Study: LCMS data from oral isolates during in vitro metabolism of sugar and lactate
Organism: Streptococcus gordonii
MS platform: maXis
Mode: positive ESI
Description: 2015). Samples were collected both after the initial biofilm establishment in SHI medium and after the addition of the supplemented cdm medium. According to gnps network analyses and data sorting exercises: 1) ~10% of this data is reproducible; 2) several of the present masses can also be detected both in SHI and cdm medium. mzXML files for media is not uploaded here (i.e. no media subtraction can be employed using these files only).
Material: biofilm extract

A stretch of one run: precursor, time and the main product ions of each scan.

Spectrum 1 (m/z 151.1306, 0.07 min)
S [40-100%]: 134.0965	135.1039
M [10-40%]: 136.1069	151.1312
W [0-10%]: 104.0055	106.0635	107.0702	110.9737	119.0758	120.0814	132.0033	132.0528	137.1111	148.1106

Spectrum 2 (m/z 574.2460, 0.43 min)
S [40-100%]: 189.0865	386.1636	574.2448
M [10-40%]: 127.0882	147.0740	155.0827	227.1051	244.1265	256.1348	315.1587	345.1706	387.1635	446.1816	571.1643

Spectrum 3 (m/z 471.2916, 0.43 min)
S [40-100%]: 132.1015	244.1280	471.2913
M [10-40%]: 130.0508	147.0739	187.1076	226.1516	227.1036	274.0895	276.1034	294.1185	357.1711
W [0-10%]: 129.1023	186.0836

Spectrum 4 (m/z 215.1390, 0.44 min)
S [40-100%]: 132.1021	215.1386
M [10-40%]: 175.1180	196.0772	213.1185
W [0-10%]: 110.0727	114.1118	116.0739	127.0849	128.0492	149.0905	168.0585	169.1307	197.0804

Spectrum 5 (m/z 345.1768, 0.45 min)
S [40-100%]: 187.1067	195.0759	212.1024
M [10-40%]: 125.0708	132.1017	196.0790	213.1040	215.1396	217.1176	244.1294	256.1290	319.1512	327.1639	345.1730

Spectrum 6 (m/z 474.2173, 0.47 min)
S [40-100%]: 132.1011	276.1060
M [10-40%]: 138.0560	168.0645	187.1079	244.1261	294.1175	345.1751	471.2887	472.2040	472.2890
W [0-10%]: 123.0432	186.0736	245.1479

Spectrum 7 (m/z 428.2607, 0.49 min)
S [40-100%]: 428.2584
M [10-40%]: 138.0536	139.0584	158.0923	168.0644	186.0761	215.1369	226.1537	244.1270	276.1063	277.1074	286.1385	294.1184	295.1177

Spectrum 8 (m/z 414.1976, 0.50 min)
S [40-100%]: 414.1965
M [10-40%]: 127.0870	152.0568	155.0842	173.0907	182.0766	189.0827	209.1286	212.1012	213.1260	215.1355	259.0877	270.1450	286.1389

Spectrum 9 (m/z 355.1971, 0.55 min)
S [40-100%]: 355.1956
M [10-40%]: 129.1016	151.1217	155.0818	181.0960	183.1133	187.1098	201.0876	209.0892	233.1166	278.1452	326.1691	346.1075	353.1929

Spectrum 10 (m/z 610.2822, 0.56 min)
S [40-100%]: 610.2816
M [10-40%]: 127.0863	155.0803	189.0855	286.1383
W [0-10%]: 171.0753	244.1290	250.1191	268.1296	297.1519	325.1516	414.1981	553.2541	554.2628

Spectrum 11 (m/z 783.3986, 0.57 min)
S [40-100%]: 783.3953
M [10-40%]: 244.1627	301.1854	469.2735	639.3387
W [0-10%]: 171.0759	226.1150	240.0982	341.1801	372.2262	378.1751	396.1803	470.2750	640.3501

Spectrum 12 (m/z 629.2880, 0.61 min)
S [40-100%]: 501.2290	629.2884
M [10-40%]: 141.1030	155.0803	169.0970	171.0766	226.1186	331.1606	502.2339
W [0-10%]: 268.1302	283.1407	311.1691	339.1673	388.1837
